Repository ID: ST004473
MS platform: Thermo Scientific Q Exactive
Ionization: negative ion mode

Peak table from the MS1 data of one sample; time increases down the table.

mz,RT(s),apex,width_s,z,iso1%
755.976,1024,2.3e5,10,-,-
838.955,1024,1.9e5,2,-,-
630.960,1024,2.8e5,3,1,38
98.975,1024,2.7e5,5,-,-
305.231,1024,4.5e5,2,-,-
802.953,1024,2.7e5,6,-,-
262.876,1024,2.6e5,4,-,-
156.928,1024,1.9e5,6,-,-
101.011,1024,1.9e5,5,-,-
304.818,1025,5.4e5,1,-,-
717.966,1025,5.0e5,2,-,-
592.975,1025,2.3e5,6,-,-
142.324,1025,2.2e5,1,-,-
674.976,1025,2.2e5,2,-,-
139.728,1025,2.1e5,2,-,-
729.975,1025,2.0e5,5,-,-
676.993,1025,1.9e5,2,-,-
304.851,1025,1.6e6,9,-,-
342.979,1025,1.3e6,61,-,-
386.780,1025,8.2e5,9,-,-
468.946,1025,5.7e5,17,-,-
616.986,1025,4.2e5,1,-,-
602.976,1025,3.0e5,2,-,-
386.732,1025,2.9e5,2,-,-
688.975,1025,2.6e5,4,-,-
710.970,1025,2.4e5,2,-,-
292.003,1025,2.1e5,10,-,-
614.986,1025,1.2e6,37,-,-
545.972,1025,8.7e5,18,-,-
504.971,1025,8.5e5,3,-,-
222.890,1025,6.2e5,6,-,-
606.970,1025,3.0e5,7,2,38
614.929,1025,2.6e5,2,-,-
614.961,1025,2.5e5,2,-,-
799.046,1025,2.1e5,5,-,-
506.985,1025,2.1e5,3,-,-
786.923,1025,2.1e5,3,-,-
78.959,1026,1.1e6,9,-,-
223.147,1026,7.9e5,3,-,-
659.002,1026,3.6e5,9,-,-
644.974,1026,3.5e5,1,-,-
544.941,1026,2.5e5,4,-,-
632.952,1026,5.4e5,25,-,-
387.322,1026,3.1e5,5,-,-
99.038,1026,2.8e5,12,-,-
669.970,1026,2.7e5,2,-,-
115.076,1026,2.6e5,2,-,-
494.995,1026,2.4e5,3,-,-
444.986,1026,2.3e5,3,-,-
591.971,1026,2.2e5,5,-,-
494.970,1026,5.0e5,4,-,-
198.976,1026,4.2e5,8,-,-
562.971,1026,3.7e5,3,-,-
554.991,1026,3.5e5,8,-,-
512.958,1026,3.3e5,3,-,-
756.952,1026,2.6e5,3,-,-
845.964,1026,2.6e5,2,-,-
488.984,1026,2.5e5,2,-,-
223.150,1027,5.9e5,2,-,-
763.462,1027,2.7e5,2,-,-
628.477,1027,6.2e5,7,-,-
740.978,1027,6.1e5,22,-,-
583.482,1027,4.4e5,2,-,-
674.950,1027,3.3e5,3,-,-
698.998,1027,3.2e5,1,-,-
295.089,1027,2.6e5,4,-,-
210.000,1027,2.3e5,8,-,-
224.999,1027,9.1e5,44,-,-
222.892,1027,8.0e5,9,-,-
390.001,1027,3.9e5,11,-,-
386.735,1027,3.5e5,3,-,-
770.947,1027,3.4e5,4,-,-
513.489,1027,2.6e5,2,-,-
606.942,1027,2.6e5,3,-,-
706.985,1027,2.1e5,4,-,-
344.810,1027,1.8e5,10,-,-
304.819,1027,6.4e5,3,-,-
141.145,1028,9.7e5,8,-,-
720.950,1028,2.6e5,5,-,-
209.004,1028,9.1e5,29,-,-
665.484,1028,3.7e5,2,-,-
534.982,1028,3.0e5,5,-,-
551.976,1028,2.7e5,2,-,-
305.226,1028,6.4e5,2,-,-
82.003,1028,5.7e5,9,-,-
280.979,1028,5.5e5,23,-,-
141.965,1028,5.4e5,10,-,-
799.968,1028,4.4e5,5,-,-
239.997,1028,3.5e5,4,-,-
468.701,1028,3.4e5,9,-,-
340.990,1028,2.6e5,4,-,-
377.092,1028,2.3e5,2,-,-
586.975,1029,1.1e6,27,-,-
223.148,1029,8.3e5,3,-,-
669.978,1029,3.8e5,3,-,-
587.475,1029,3.6e5,7,-,-
451.988,1029,4.9e5,2,-,-
650.988,1029,3.6e5,2,-,-
636.994,1029,3.0e5,5,-,-
643.950,1029,2.5e5,4,-,-
520.973,1029,2.5e5,4,-,-
282.975,1029,2.5e5,5,-,-
756.952,1029,2.4e5,3,-,-
674.976,1029,2.1e5,3,-,-
512.986,1029,8.7e5,20,-,-
633.979,1029,2.7e5,3,-,-
83.025,1029,2.4e5,2,-,-
136.991,1029,2.1e5,3,-,-
331.000,1030,2.3e5,8,-,-
242.965,1030,2.1e5,2,-,-
156.005,1030,1.9e5,5,-,-
140.888,1030,9.3e5,5,-,-
802.954,1030,2.7e5,11,-,-
101.061,1030,2.5e5,2,-,-
729.975,1030,2.4e5,2,-,-
636.464,1031,3.6e5,2,-,-
183.014,1031,3.2e5,4,-,-
542.480,1031,2.3e5,3,-,-
373.011,1031,9.4e5,41,-,-
480.969,1031,2.9e5,2,-,-
829.490,1031,2.6e5,2,-,-
658.976,1031,1.0e6,30,-,-
833.484,1031,4.3e5,2,-,-
156.998,1031,3.7e5,4,-,-
451.987,1031,3.7e5,2,-,-
345.219,1031,2.1e5,16,-,-
411.992,1031,9.8e5,47,-,-
647.972,1031,5.8e5,1,-,-
665.485,1031,4.1e5,3,-,-
624.984,1031,3.2e5,2,-,-
899.012,1031,2.9e5,3,-,-
822.980,1032,5.5e5,5,-,-
635.992,1032,5.0e5,2,-,-
803.962,1032,4.6e5,3,-,-
602.977,1032,3.6e5,3,-,-
838.544,1032,3.6e5,1,-,-
524.968,1032,3.5e5,2,-,-
778.935,1032,3.0e5,2,-,-
633.539,1032,2.7e5,5,-,-
800.968,1032,2.6e5,2,-,-
646.018,1032,2.5e5,2,-,-
227.005,1032,2.4e5,2,-,-
155.033,1032,2.0e5,7,-,-
120.017,1032,3.1e5,1,-,-
934.955,1032,2.9e5,2,-,-
684.980,1032,2.3e5,3,-,-
779.963,1032,2.3e5,1,-,-
696.989,1032,1.2e6,44,-,-
222.893,1032,8.1e5,2,-,-
142.074,1032,6.5e5,9,-,-
616.988,1032,4.1e5,2,-,-
799.046,1032,3.9e5,2,-,-
882.474,1032,2.7e5,4,-,-
659.978,1032,2.3e5,5,-,-
82.003,1033,7.0e5,2,-,-
927.468,1033,2.4e5,2,-,-
304.858,1033,1.6e6,4,-,-
386.791,1033,8.6e5,4,-,-
304.815,1033,5.7e5,2,-,-
463.969,1033,2.8e5,2,-,-
223.148,1033,9.0e5,5,-,-
635.963,1033,6.8e5,5,-,-
603.973,1033,5.1e5,4,-,-
721.959,1033,4.8e5,3,-,-
755.976,1033,3.9e5,2,-,-
554.490,1033,3.9e5,3,-,-
468.714,1033,3.5e5,3,-,-
546.474,1033,3.5e5,2,-,-
652.962,1033,3.5e5,3,-,-
471.985,1033,3.3e5,5,-,-
792.978,1033,3.0e5,6,-,-
800.470,1033,3.0e5,2,-,-
762.962,1034,1.1e6,26,-,-
471.009,1034,9.8e5,47,-,-
142.074,1034,7.3e5,5,-,-
305.229,1034,7.3e5,2,-,-
860.996,1034,5.1e5,4,-,-
390.034,1034,4.9e5,9,-,-
833.484,1034,4.7e5,1,-,-
387.322,1034,3.9e5,3,-,-
263.148,1034,2.9e5,6,-,-
247.985,1034,2.9e5,7,-,-
520.973,1034,2.7e5,2,-,-
951.995,1034,2.7e5,1,-,-
956.489,1034,2.4e5,4,-,-
358.953,1034,3.2e5,2,-,-
766.956,1034,3.2e5,2,-,-
751.976,1034,3.1e5,3,-,-
756.543,1034,2.9e5,4,-,-
283.962,1034,2.5e5,2,-,-
118.970,1034,8.3e5,25,-,-
636.493,1034,3.0e5,2,-,-
676.965,1034,7.0e5,15,-,-
616.998,1034,4.2e5,2,-,-
627.976,1035,1.3e6,23,-,-
778.992,1035,8.5e5,31,-,-
550.950,1035,4.7e5,24,-,-
380.935,1035,4.1e5,3,-,-
73.029,1035,4.1e5,1,-,-
639.956,1035,2.9e5,3,-,-
